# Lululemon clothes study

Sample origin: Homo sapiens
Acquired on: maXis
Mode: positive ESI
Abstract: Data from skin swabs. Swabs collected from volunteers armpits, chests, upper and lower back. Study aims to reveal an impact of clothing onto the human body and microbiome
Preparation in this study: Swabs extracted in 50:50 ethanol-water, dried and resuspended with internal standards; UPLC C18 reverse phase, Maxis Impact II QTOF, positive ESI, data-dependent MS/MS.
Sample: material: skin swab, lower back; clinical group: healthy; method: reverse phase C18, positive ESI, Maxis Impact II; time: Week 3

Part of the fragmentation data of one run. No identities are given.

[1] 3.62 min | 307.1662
Intense (above 33% of base peak): 99.049, 113.067, 124.048, 133.065, 147.119, 159.081, 161.099, 167.099, 173.100, 179.108, 189.119, 195.125, 196.128, 197.119, 213.146, 231.114, 233.041, 233.086, 233.117, 235.170, 255.167, 261.057, 262.138, 263.175, 289.127, 291.194, 305.147, 307.169

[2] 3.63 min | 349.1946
Intense (above 33% of base peak): 349.200
Moderate (8-33%): 105.074, 107.045, 113.062, 125.101, 127.051, 139.050, 153.094, 165.128, 166.092, 171.100, 201.042, 201.121, 207.139, 211.139, 234.109, 239.145, 245.110, 248.072, 265.107, 310.116, 313.169, 314.219, 315.124, 330.153, 331.152, 331.167, 331.174

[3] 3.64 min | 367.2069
Intense (above 33% of base peak): 133.097, 149.091, 309.132, 365.192, 367.209
Moderate (8-33%): 95.084, 100.047, 115.112, 119.083, 123.005, 123.047, 137.059, 140.067, 151.113, 155.108, 157.088, 165.095, 174.133, 177.120, 193.122, 242.126, 249.115, 275.162, 294.211, 307.090, 315.194, 344.106, 365.225

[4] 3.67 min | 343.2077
Intense (above 33% of base peak): 85.064, 97.105, 106.035, 115.097, 121.063, 131.083, 137.061, 173.125, 187.079, 191.071, 197.047, 226.089, 227.123, 249.180, 264.203, 270.091, 271.212, 271.248, 277.177, 281.123, 283.107, 309.203, 324.174, 325.100, 327.049, 327.236, 329.192, 341.198

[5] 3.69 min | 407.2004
Intense (above 33% of base peak): 407.201
Moderate (8-33%): 105.035, 107.088, 109.024, 123.040, 127.116, 157.117, 159.111, 160.057, 166.122, 169.087, 195.136, 197.130, 215.055, 222.085, 227.093, 233.105, 248.119, 252.130, 263.142, 272.114, 293.133, 300.057, 331.251, 342.147, 347.179, 359.230, 389.208

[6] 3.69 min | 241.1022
Intense (above 33% of base peak): 241.104
Moderate (8-33%): 75.046, 93.062, 99.035, 101.057, 107.084, 109.065, 119.088, 121.093, 125.094, 135.077, 139.104, 141.018, 141.087, 141.134, 154.097, 156.064, 163.090, 167.111, 173.112, 173.138, 175.114, 176.114, 191.143, 207.139, 209.150, 224.099, 225.102

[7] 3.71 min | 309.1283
Intense (above 33% of base peak): 309.131
Moderate (8-33%): 143.105, 155.105, 290.214, 293.213
Faint (below 8%): 85.067, 107.084, 109.064, 115.112, 127.103, 135.082, 149.096, 149.132, 163.113, 168.123, 202.116, 209.112, 211.171, 219.172, 227.147, 239.176, 262.210, 265.101, 268.194, 275.169, 280.103, 290.086, 291.213

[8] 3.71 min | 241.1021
Intense (above 33% of base peak): 241.103
Moderate (8-33%): 82.899, 97.062, 135.085, 139.064, 143.100, 152.094, 153.137, 157.053, 165.067, 180.067, 181.046, 191.142, 209.155, 223.134, 224.081, 225.151
Faint (below 8%): 122.106, 222.148, 225.183

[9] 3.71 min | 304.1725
Intense (above 33% of base peak): 113.059
Moderate (8-33%): 113.021, 113.908, 114.063, 123.060, 147.065, 147.115, 151.040, 159.089, 159.116, 166.059, 192.144, 193.078, 199.059, 217.145, 220.134, 226.110, 227.063, 238.902, 242.120, 244.179, 249.180, 258.102, 267.226, 285.168, 287.129, 289.012, 295.682

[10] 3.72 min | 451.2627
Intense (above 33% of base peak): 209.084, 449.250, 451.265
Moderate (8-33%): 125.089, 147.118, 155.073, 167.107, 172.994, 205.117, 225.159, 227.138, 249.105, 249.133, 252.131, 253.145, 266.159, 287.159, 293.170, 311.229, 314.075, 345.138, 365.082, 393.123, 400.255, 414.228, 432.386, 433.259, 449.288

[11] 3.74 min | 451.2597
Intense (above 33% of base peak): 165.088, 193.086, 228.129, 233.075, 234.079, 235.131, 245.133, 251.130, 275.123, 281.116, 293.096, 354.686, 406.897, 408.368, 413.213, 414.204, 431.228, 435.286, 449.219, 449.248
Moderate (8-33%): 137.057, 192.080, 203.154, 214.113, 227.124, 246.119, 287.116, 417.260

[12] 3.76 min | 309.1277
Intense (above 33% of base peak): 309.132
Moderate (8-33%): 95.087, 127.112, 141.094, 151.116, 153.128, 155.106, 161.102, 167.115, 169.119, 175.112, 176.118, 179.146, 183.102, 193.131, 207.136, 211.171, 229.082, 235.171, 250.145, 269.062, 290.130, 290.205, 291.161, 293.188, 293.212, 307.147
Faint (below 8%): 123.083

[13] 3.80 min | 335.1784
Intense (above 33% of base peak): 335.183
Moderate (8-33%): 105.031, 106.042, 133.101, 139.046, 164.076, 167.066, 171.080, 202.116, 204.041, 235.073, 252.043, 258.092, 261.076, 264.038, 267.063, 275.116, 276.118, 291.166, 296.197, 299.154, 299.178, 313.196, 314.110, 316.203, 317.207, 319.158, 325.193

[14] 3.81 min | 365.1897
Intense (above 33% of base peak): 101.057, 121.100, 127.074, 145.101, 149.057, 151.111, 156.057, 157.124, 159.119, 161.059, 165.091, 183.099, 184.065, 209.081, 243.103, 247.135, 251.152, 290.171, 297.050, 319.110, 324.221, 325.118, 326.142, 337.152, 339.167, 346.262, 347.235, 363.190

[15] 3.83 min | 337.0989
Intense (above 33% of base peak): 335.183, 337.103
Moderate (8-33%): 97.066, 99.041, 102.059, 119.070, 147.118, 150.143, 161.094, 187.136, 191.143, 214.124, 223.119, 238.090, 239.136, 259.165, 260.038, 265.143, 275.201, 278.133, 279.144, 281.067, 303.090, 310.155, 313.105, 319.156, 321.166, 325.222

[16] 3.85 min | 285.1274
Intense (above 33% of base peak): 93.070, 113.060, 285.131
Moderate (8-33%): 125.115, 153.115, 181.076, 192.174, 197.028, 205.123, 207.088, 210.073, 225.132, 231.181, 240.077, 247.082, 247.248, 249.178, 251.181, 263.095, 269.177, 276.102
Faint (below 8%): 283.148

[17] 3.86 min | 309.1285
Intense (above 33% of base peak): 309.130
Moderate (8-33%): 83.048, 125.066, 127.110, 135.120, 137.055, 151.114, 153.088, 155.105, 157.098, 159.114, 161.133, 165.134, 170.128, 171.004, 175.146, 193.122, 195.137, 211.166, 237.099, 249.121, 257.188, 259.134, 279.131, 291.208, 293.163, 293.214, 299.675

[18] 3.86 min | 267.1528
Intense (above 33% of base peak): 102.057, 131.090, 135.117, 145.103, 152.112, 153.091, 179.106, 209.090, 231.142, 248.889, 249.102, 249.140, 250.153, 251.121, 261.070, 263.082, 265.072
Moderate (8-33%): 98.105, 247.092

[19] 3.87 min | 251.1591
Intense (above 33% of base peak): 251.161
Moderate (8-33%): 83.084, 149.096, 152.119, 153.051, 173.136, 175.115, 189.089, 192.094, 192.180, 193.153, 207.096, 221.137, 233.084, 233.146, 235.095
Faint (below 8%): 101.058, 189.155, 231.218

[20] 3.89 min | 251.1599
Intense (above 33% of base peak): 251.161
Faint (below 8%): 79.052, 95.079, 109.103, 117.065, 120.077, 125.088, 126.095, 141.099, 151.096, 157.096, 169.111, 169.129, 175.154, 199.115, 215.002, 215.142, 216.058, 217.119, 233.152, 234.158, 235.097, 245.061, 249.071

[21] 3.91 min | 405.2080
Intense (above 33% of base peak): 227.130, 387.203
Moderate (8-33%): 97.099, 108.049, 123.078, 125.093, 126.065, 165.131, 167.070, 181.081, 189.114, 203.066, 203.146, 243.121, 244.123, 245.138, 249.105, 258.144, 261.141, 262.059, 263.108, 293.147, 301.118, 369.189, 373.223, 385.219, 386.220, 403.171

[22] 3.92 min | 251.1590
Intense (above 33% of base peak): 251.163
Faint (below 8%): 91.068, 97.027, 109.031, 123.121, 125.100, 127.031, 133.056, 135.034, 137.097, 153.165, 163.149, 175.113, 177.057, 187.150, 193.128, 195.134, 199.099, 217.131, 225.222, 233.115, 233.159, 234.192, 235.168, 237.072, 241.109, 245.124, 249.062

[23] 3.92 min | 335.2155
Intense (above 33% of base peak): 109.099, 137.062, 143.107, 149.081, 151.116, 155.105, 159.074, 189.112, 197.123, 208.086, 222.074, 230.102, 233.157, 239.054, 240.991, 247.126, 248.164, 263.218, 275.084, 279.188, 285.159, 288.106, 301.184, 310.272, 331.709, 333.129, 335.220
Moderate (8-33%): 207.099

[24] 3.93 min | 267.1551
Intense (above 33% of base peak): 267.157
Moderate (8-33%): 111.084, 127.079, 131.085, 133.100, 135.115, 161.088, 188.152, 189.123, 200.090, 204.141, 205.104, 207.139, 209.116, 220.167, 231.139, 232.112, 233.048, 234.156, 241.208, 243.095, 247.086, 249.143, 249.180, 251.125, 251.167
Faint (below 8%): 185.088, 250.141

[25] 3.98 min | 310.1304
Intense (above 33% of base peak): 310.133
Moderate (8-33%): 95.013, 95.086, 109.062, 123.089, 125.090, 127.071, 134.103, 147.043, 163.130, 165.105, 169.098, 192.149, 193.129, 211.139, 225.087, 229.208, 231.175, 237.144, 246.175, 248.100, 251.159, 257.166, 259.172, 273.144, 273.182, 274.171, 291.198

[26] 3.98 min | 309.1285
Intense (above 33% of base peak): 309.131
Moderate (8-33%): 123.045, 143.102, 151.035, 181.081, 184.133, 189.130, 193.128, 204.015, 223.093, 229.205, 243.070, 248.104, 250.314, 257.188, 274.192, 276.134, 307.186
Faint (below 8%): 100.079, 165.090, 176.096, 191.135, 194.117, 237.111, 251.108, 265.221, 292.207, 307.154

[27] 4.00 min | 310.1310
Intense (above 33% of base peak): 85.064, 93.068, 96.091, 107.066, 123.114, 127.076, 139.081, 165.095, 165.123, 171.080, 189.048, 195.117, 203.151, 205.123, 209.122, 225.150, 227.087, 227.164, 230.165, 247.169, 249.140, 268.171, 273.184, 283.024, 291.198, 293.184, 293.716, 310.129

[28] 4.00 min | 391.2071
Intense (above 33% of base peak): 391.210
Moderate (8-33%): 98.065, 115.076, 127.074, 141.089, 161.092, 166.097, 197.142, 210.064, 217.122, 217.147, 218.144, 227.120, 255.075, 275.288, 279.181, 299.158, 311.068, 319.178, 323.909, 338.152, 355.241, 357.225, 371.150, 371.219, 374.171, 376.173, 376.224

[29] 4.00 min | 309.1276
Intense (above 33% of base peak): 309.131
Moderate (8-33%): 85.104, 99.042, 115.067, 125.095, 157.121, 189.116, 245.126, 274.165, 275.175, 300.161
Faint (below 8%): 111.116, 116.003, 147.109, 151.117, 164.109, 177.099, 193.089, 203.131, 210.142, 221.146, 223.102, 227.167, 261.163, 291.098, 291.179, 293.200, 307.186

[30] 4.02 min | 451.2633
Intense (above 33% of base peak): 449.253, 451.266
Moderate (8-33%): 113.100, 125.059, 139.076, 143.109, 147.111, 154.098, 180.075, 181.125, 183.101, 207.105, 211.096, 225.114, 229.154, 253.148, 261.166, 335.184, 348.160, 371.208, 393.226, 403.201, 413.248, 415.258, 431.266, 432.264, 433.253, 449.215

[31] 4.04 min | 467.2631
Intense (above 33% of base peak): 467.261
Moderate (8-33%): 109.086, 113.059, 123.079, 125.059, 155.108, 161.046, 183.093, 208.134, 216.119, 244.123, 251.127, 261.112, 283.275, 293.172, 295.079, 309.184, 373.159, 397.193, 401.307, 431.225, 440.173, 447.242, 451.175, 465.185, 465.245, 465.252, 465.271

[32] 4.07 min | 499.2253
Intense (above 33% of base peak): 261.108, 262.113
Moderate (8-33%): 189.136, 237.158, 271.099, 405.824, 497.233
Faint (below 8%): 99.049, 121.102, 145.101, 187.073, 195.103, 195.137, 207.059, 231.130, 261.253, 263.107, 265.143, 267.118, 293.153, 322.141, 327.157, 365.193, 367.140, 394.222, 443.098, 452.267, 465.126

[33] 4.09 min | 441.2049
Intense (above 33% of base peak): 441.207
Moderate (8-33%): 99.042, 111.044, 117.093, 141.092, 143.083, 165.024, 178.129, 184.073, 199.068, 216.082, 245.108, 249.112, 253.100, 261.111, 273.098, 294.212, 299.193, 313.176, 316.122, 334.657, 340.202, 381.239, 389.272, 404.190, 436.176, 439.213, 439.294

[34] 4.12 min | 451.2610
Intense (above 33% of base peak): 451.267
Moderate (8-33%): 99.046, 105.056, 119.088, 139.055, 161.097, 187.074, 189.128, 198.114, 200.157, 205.115, 227.134, 235.074, 251.123, 255.180, 280.127, 308.104, 309.168, 310.679, 327.234, 333.162, 335.183, 337.066, 343.206, 351.252, 407.247, 433.262, 449.248

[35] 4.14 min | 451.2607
Intense (above 33% of base peak): 183.107, 223.093, 433.256, 433.286, 449.248
Moderate (8-33%): 146.033, 165.059, 181.089, 192.108, 197.030, 209.067, 209.119, 222.104, 225.111, 229.127, 249.107, 252.119, 287.160, 297.126, 309.166, 310.186, 373.173, 394.242, 397.221, 399.682, 421.074, 448.276, 449.367

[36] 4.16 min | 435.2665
Intense (above 33% of base peak): 433.262, 435.271
Moderate (8-33%): 161.092, 167.048, 177.092, 183.096, 193.117, 201.112, 219.100, 220.140, 235.113, 236.211, 237.108, 239.139, 241.153, 251.162, 270.072, 276.135, 281.101, 343.199, 347.147, 354.157, 386.322, 391.230, 415.129, 417.224, 417.259, 419.229

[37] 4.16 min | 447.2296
Intense (above 33% of base peak): 101.074, 125.106, 137.099, 139.046, 139.112, 141.080, 177.086, 183.008, 183.105, 190.959, 199.107, 207.067, 233.075, 245.114, 251.089, 272.027, 276.121, 287.210, 304.226, 316.090, 376.259, 391.212, 392.259, 393.256, 414.123, 431.232, 445.214, 447.235

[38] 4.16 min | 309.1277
Intense (above 33% of base peak): 309.130
Moderate (8-33%): 117.091, 123.082, 155.103, 167.092, 207.139, 209.119, 223.132, 227.152, 227.179, 235.107, 261.073, 275.126, 275.199, 291.199
Faint (below 8%): 99.083, 103.077, 121.100, 133.099, 149.054, 202.777, 207.065, 228.166, 248.126, 262.185, 293.171, 293.202, 307.189

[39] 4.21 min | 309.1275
Intense (above 33% of base peak): 309.128
Moderate (8-33%): 99.081, 125.097, 205.131, 249.101, 254.092, 291.203, 293.197, 307.153, 307.240
Faint (below 8%): 101.055, 127.073, 133.101, 183.064, 200.991, 207.121, 211.168, 240.267, 253.141, 261.037, 262.210, 265.182, 273.190, 275.201, 289.170, 291.158, 293.174, 307.191

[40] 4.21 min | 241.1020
Intense (above 33% of base peak): 241.104
Moderate (8-33%): 101.073, 113.055, 149.088, 155.090, 161.021, 164.081, 165.087, 169.090
Faint (below 8%): 208.865, 210.185, 239.210

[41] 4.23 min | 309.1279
Intense (above 33% of base peak): 309.129
Moderate (8-33%): 145.094, 159.076, 293.182, 293.218, 301.135
Faint (below 8%): 99.046, 101.059, 109.103, 123.080, 149.057, 151.111, 169.121, 183.102, 185.050, 187.152, 191.140, 193.158, 207.107, 211.232, 239.090, 271.111, 275.200, 276.161, 291.135, 293.138, 297.105, 307.176

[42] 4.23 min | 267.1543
Intense (above 33% of base peak): 267.158
Moderate (8-33%): 99.079, 127.107, 143.107, 168.886, 173.136, 187.147, 193.081, 195.003, 204.143, 205.125, 232.139, 239.111, 241.071, 249.157, 249.169, 249.193, 251.203
Faint (below 8%): 209.113, 250.288

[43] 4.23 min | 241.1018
Intense (above 33% of base peak): 241.105
Moderate (8-33%): 109.101, 133.065, 140.987, 155.088, 163.148, 164.086, 176.080, 177.086, 183.177, 199.084, 204.069, 205.123, 223.060, 225.162

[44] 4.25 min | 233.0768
Intense (above 33% of base peak): 233.075
Moderate (8-33%): 113.059, 146.025, 161.049, 174.051, 187.043, 194.061, 215.063, 215.127, 229.135

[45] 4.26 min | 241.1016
Intense (above 33% of base peak): 241.103
Moderate (8-33%): 95.086, 109.090, 119.083, 142.933, 143.069, 153.088, 159.038, 162.051, 163.046, 163.069, 163.115, 164.080, 166.086, 207.092, 207.138, 221.113, 223.131, 223.202, 224.096, 224.173, 225.140, 225.218, 230.098, 235.076

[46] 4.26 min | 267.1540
Intense (above 33% of base peak): 267.156
Moderate (8-33%): 113.063, 116.080, 117.088, 134.105, 135.068, 143.109, 173.135, 183.142, 188.069, 189.127, 191.098, 194.964, 204.049, 221.015, 223.133, 231.136, 231.171, 248.115, 249.120, 249.151, 251.161
Faint (below 8%): 154.904, 233.195

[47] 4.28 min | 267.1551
Intense (above 33% of base peak): 267.155
Moderate (8-33%): 107.092, 126.134, 127.111, 147.069, 163.107, 169.082, 190.128, 195.069, 195.094, 205.128, 221.113, 223.166, 231.120, 249.139, 249.177
Faint (below 8%): 190.892, 191.101

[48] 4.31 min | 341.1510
Intense (above 33% of base peak): 341.155
Moderate (8-33%): 99.045, 121.106, 145.110, 157.118, 158.136, 163.073, 164.076, 168.056, 183.123, 186.045, 187.038, 189.105, 197.105, 199.104, 203.145, 207.044, 251.089, 261.144, 279.190, 296.230
Faint (below 8%): 141.056, 235.131, 263.198, 285.145, 295.192, 301.097, 303.094

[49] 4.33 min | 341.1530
Intense (above 33% of base peak): 281.213, 341.154
Moderate (8-33%): 95.049, 119.088, 149.093, 159.081, 163.074, 167.109, 175.101, 189.127, 229.072, 263.094, 267.170, 277.224, 279.140, 280.096, 289.174, 294.082, 294.184, 295.083, 296.145, 297.167, 301.097, 323.132, 328.138, 331.686, 339.181, 339.207

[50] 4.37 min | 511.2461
Intense (above 33% of base peak): 511.252
Moderate (8-33%): 98.976, 109.064, 111.040, 125.097, 153.098, 155.110, 161.095, 163.116, 175.115, 189.092, 207.099, 221.125, 231.137, 259.066, 261.114, 264.207, 296.159, 304.104, 323.096, 341.123, 377.194, 477.230, 477.285, 507.268, 509.104, 509.268, 509.299

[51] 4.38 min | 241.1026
Intense (above 33% of base peak): 241.105
Moderate (8-33%): 128.075, 143.102, 167.113, 185.080, 206.131, 207.139, 223.135
